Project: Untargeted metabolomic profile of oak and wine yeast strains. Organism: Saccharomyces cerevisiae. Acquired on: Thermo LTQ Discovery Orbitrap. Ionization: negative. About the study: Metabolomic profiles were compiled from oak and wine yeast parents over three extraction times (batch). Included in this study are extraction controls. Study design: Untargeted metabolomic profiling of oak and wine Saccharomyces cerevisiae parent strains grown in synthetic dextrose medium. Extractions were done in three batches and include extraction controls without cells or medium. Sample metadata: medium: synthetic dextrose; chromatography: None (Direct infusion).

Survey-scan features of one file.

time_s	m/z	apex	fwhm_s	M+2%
14	131.035	5.9e4	11	-
15	655.068	4.5e5	4	-
15	655.127	4.2e5	2	-
15	146.046	3.3e5	12	-
15	145.062	3.3e5	14	-
15	326.575	1.5e5	2	-
15	134.916	1.5e5	12	-
15	131.083	1.5e5	15	-
15	174.089	1.4e5	13	-
15	325.125	9.5e4	6	-
15	163.789	8.7e4	8	-
15	156.991	8.1e4	14	-
15	168.991	7.6e4	10	-
15	72.798	7.4e4	3	-
15	184.002	7.3e4	7	-
15	163.808	6.9e4	4	-
15	72.810	4.0e4	3	-
15	280.985	3.4e4	10	-
15	654.665	1.6e5	1	-
15	163.702	1.1e5	4	-
15	72.769	6.4e4	20	-
15	326.109	3.8e4	4	-
15	376.944	3.6e4	4	-
16	655.189	3.4e5	3	-
16	655.433	1.2e5	4	-
16	163.763	1.1e5	8	-
16	163.843	4.5e4	2	-
16	326.627	3.3e4	5	-
16	163.839	1.1e5	4	-
16	163.773	8.3e4	5	-
16	163.814	8.1e4	5	-
16	163.795	7.6e4	14	-
16	163.766	6.3e4	8	-
16	314.988	4.8e4	7	-
17	655.329	4.2e5	3	-
17	655.477	3.3e5	6	-
17	655.560	2.2e5	4	-
17	326.592	2.0e5	4	-
17	359.119	1.9e5	9	-
17	72.818	5.4e4	6	-
17	163.726	8.6e4	3	-
18	654.750	3.1e5	5	-
18	655.017	2.6e5	3	-
18	654.436	1.0e5	2	-
18	654.473	9.1e4	3	-
18	326.612	8.1e4	5	-
18	217.012	5.7e4	9	-
18	655.387	4.5e5	3	-
18	163.825	8.8e4	12	-
18	163.848	7.7e4	6	-
18	163.870	7.7e4	3	-
18	163.873	7.2e4	6	-
18	163.890	7.1e4	3	-
18	72.826	6.9e4	6	-
18	72.827	6.3e4	5	-
18	72.817	5.7e4	5	-
18	72.810	5.2e4	5	-
18	99.009	4.7e4	18	-
18	72.823	4.0e4	4	-
18	72.807	3.7e4	14	-
18	72.851	3.5e4	2	-
18	72.837	3.2e4	6	-
19	655.403	2.8e5	6	-
19	72.790	9.0e4	12	-
19	163.817	6.4e4	4	-
19	158.970	5.8e4	15	-
19	72.822	4.5e4	8	-
19	655.082	3.0e5	8	-
19	655.353	2.7e5	3	-
19	655.461	2.1e5	3	-
19	367.105	1.4e5	13	-
19	163.866	8.2e4	3	-
19	72.841	5.1e4	6	-
19	73.030	3.9e4	5	-
19	72.844	3.6e4	6	-
20	655.102	4.4e5	4	-
20	163.821	9.0e4	4	-
20	72.740	5.2e4	6	-
21	655.297	5.4e5	5	-
21	655.590	1.6e5	6	-
21	163.834	1.0e5	2	-
21	72.813	9.4e4	6	-
21	72.829	4.6e4	7	-
21	94.981	3.2e4	4	-
21	655.285	2.7e5	5	-
21	157.064	1.4e5	18	-
21	654.735	7.0e4	3	-
21	272.828	6.1e4	13	-
21	173.105	4.6e4	19	-
21	190.882	4.2e4	12	-
21	141.090	3.9e4	3	-
22	655.042	3.5e5	7	-
22	236.861	3.3e5	11	-
22	163.829	6.8e4	4	-
22	272.837	6.4e4	4	-
22	162.049	4.3e4	12	-
22	326.564	4.0e4	5	-
22	655.067	3.6e5	9	-
22	159.030	4.1e4	9	-
23	654.877	2.7e5	4	-
23	654.912	2.2e5	3	-
23	163.692	1.1e5	7	-
23	654.397	9.1e4	3	-
23	163.697	8.7e4	7	-
23	116.960	7.1e4	9	-
23	163.676	4.5e4	6	-
23	374.773	2.6e4	3	-
23	654.716	3.1e5	2	-
23	326.605	2.1e5	7	-
23	654.617	1.6e5	3	-
23	654.584	1.1e5	4	-
23	163.733	1.1e5	7	-
23	336.817	9.8e4	11	-
23	163.671	9.0e4	8	-
23	163.679	8.4e4	3	-
23	72.746	4.7e4	7	-
23	163.658	3.3e4	4	-
23	157.124	2.9e4	5	-
23	196.357	2.5e4	8	-
24	654.689	1.9e5	4	-
24	163.746	8.3e4	6	-
24	72.733	3.2e4	3	-
24	115.017	1.2e5	13	-
24	160.950	8.4e4	7	-
24	163.886	5.1e4	11	-
24	326.619	3.9e4	5	-
25	655.213	2.7e5	6	-
25	220.887	1.3e5	14	-
25	163.752	1.0e5	7	-
25	163.831	7.9e4	7	-
25	238.859	6.1e4	11	-
25	72.808	4.8e4	8	-
25	143.108	4.8e4	15	-
25	163.803	1.1e5	2	-
25	72.795	6.9e4	3	-
25	72.804	6.5e4	4	-
25	154.916	6.1e4	11	-
25	72.826	5.3e4	7	-
25	182.931	4.1e4	9	-
26	326.597	1.9e5	4	-
26	180.988	3.5e4	7	-
26	419.505	3.4e4	6	-
26	321.185	3.3e4	6	-
26	94.981	3.1e4	5	-
26	276.853	3.0e4	5	-
26	81.651	2.6e4	9	-
26	654.751	3.6e5	2	-
26	198.905	1.4e5	11	-
26	163.758	6.6e4	4	-
26	785.619	5.1e4	18	-
26	163.645	4.6e4	7	-
26	699.710	3.6e4	3	-
26	163.836	9.3e4	4	-
26	163.839	8.7e4	4	-
26	163.807	7.9e4	6	-
26	72.821	6.5e4	4	-
26	72.814	5.9e4	18	-
26	326.572	4.5e4	4	-
26	320.843	3.9e4	13	-
26	195.626	3.6e4	5	-
27	655.001	3.3e5	2	-
27	655.704	5.9e4	5	-
27	125.025	4.2e4	24	-
27	655.095	4.4e5	5	-
27	159.007	1.4e5	17	-
27	655.647	7.5e4	3	-
27	163.861	6.7e4	2	-
27	72.822	5.6e4	5	-
27	72.830	4.0e4	7	-
28	654.975	4.4e5	2	-
28	72.769	7.5e4	4	-
28	72.802	6.5e4	7	-
28	196.963	6.3e4	16	-
28	72.768	3.3e4	4	-
28	655.166	2.7e5	6	-
28	163.792	6.7e4	3	-
29	163.846	7.3e4	5	-
29	679.537	6.1e4	12	-
29	72.818	4.5e4	4	-
29	72.742	4.4e4	13	-
29	72.722	3.4e4	3	-
30	654.713	3.2e5	5	-
30	326.613	2.0e5	2	-
30	654.404	1.3e5	5	-
30	654.333	8.8e4	5	-
30	326.635	5.4e4	4	-
30	72.744	5.2e4	10	-
30	72.740	5.1e4	15	-
30	83.014	2.6e4	6	-
30	163.807	1.1e5	2	-
30	205.035	4.2e4	26	-
31	72.809	8.1e4	1	-
31	654.999	4.2e5	4	-
31	655.033	3.8e5	2	-
31	163.756	7.7e4	3	-
31	162.049	5.1e4	14	-
32	163.706	1.1e5	5	-
32	180.988	5.7e4	4	-
32	654.080	3.9e4	4	-
32	72.735	3.8e4	10	-
32	654.807	4.4e5	3	-
32	163.696	1.2e5	2	-
32	654.502	1.1e5	2	-
32	72.749	7.6e4	2	-
32	163.678	7.3e4	8	-
32	72.748	5.0e4	15	-
32	163.640	4.3e4	5	-
32	72.727	2.6e4	10	-
33	326.600	2.4e5	3	-
33	655.297	2.2e5	5	-
33	72.791	5.7e4	8	-
33	72.830	5.1e4	5	-
34	655.045	3.9e5	2	-
34	655.160	3.8e5	4	-
34	655.069	3.2e5	6	-
34	163.716	1.1e5	4	-
34	163.775	9.0e4	5	-
34	72.782	8.1e4	1	-
34	163.805	3.4e4	5	-
34	655.014	2.8e5	5	-
34	163.752	9.2e4	3	-
34	163.786	6.9e4	5	-
34	293.179	3.4e4	8	-
35	326.587	1.9e5	6	-
35	163.809	6.6e4	4	-
35	655.365	3.0e5	5	-
35	655.474	2.9e5	2	-
35	655.555	2.5e5	2	-
35	326.594	1.9e5	2	-
35	655.618	1.1e5	3	-
35	163.843	7.5e4	11	-
35	72.823	5.9e4	2	-
35	679.517	5.9e4	5	-
35	326.560	5.7e4	3	-
35	72.825	5.2e4	3	-
35	72.825	4.7e4	7	-
35	196.359	2.7e4	8	-
36	654.808	4.4e5	4	-
36	654.727	4.1e5	5	-
36	654.765	4.1e5	4	-
36	654.443	1.1e5	3	-
36	163.694	9.7e4	6	-
36	654.389	8.5e4	4	-
36	72.753	7.6e4	4	-
36	163.633	3.1e4	4	-
36	655.211	3.1e5	3	-
36	655.284	2.7e5	3	-
36	163.795	9.7e4	6	-
36	72.799	6.3e4	4	-
37	655.024	2.3e5	7	-
37	163.765	1.2e5	2	-
37	72.786	8.9e4	2	-
37	326.574	7.4e4	5	-
37	72.756	4.6e4	7	-
37	654.643	1.8e5	6	-
37	654.428	9.0e4	4	-
37	72.739	3.3e4	3	-
38	654.612	2.7e5	3	-
38	654.670	2.6e5	3	-
38	654.568	2.4e5	4	-
38	654.461	2.3e5	2	-
38	654.327	2.0e5	2	-
38	163.647	8.8e4	3	-
38	163.739	8.6e4	5	-
38	72.736	5.6e4	5	-
38	159.030	4.1e4	11	-
38	163.654	3.7e4	4	-
38	163.689	6.5e4	2	-
38	163.762	5.8e4	3	-
38	99.043	3.2e4	3	-
39	654.693	3.0e5	2	-
39	163.684	1.0e5	6	-
39	655.040	2.9e5	3	-
40	654.966	2.9e5	2	-
40	326.622	8.8e4	8	-
40	163.789	6.8e4	2	-
40	163.829	6.3e4	8	-
40	356.994	2.6e4	4	-
40	163.817	7.9e4	5	-
40	72.818	4.9e4	10	-
40	73.030	2.8e4	13	-
41	655.199	5.7e5	7	-
41	326.594	1.9e5	4	-
41	72.803	6.7e4	4	-
41	72.819	3.6e4	3	-
41	143.035	2.8e4	3	-
41	655.518	8.3e4	4	-
41	655.546	8.0e4	4	-
41	163.866	4.0e4	3	-
41	72.835	2.7e4	2	-
41	655.152	4.4e5	4	-
41	163.805	7.3e4	5	-
41	72.832	4.0e4	10	-
42	163.663	6.4e4	3	-
42	91.040	3.0e4	3	-
43	654.642	1.5e5	3	-
43	654.561	1.2e5	3	-
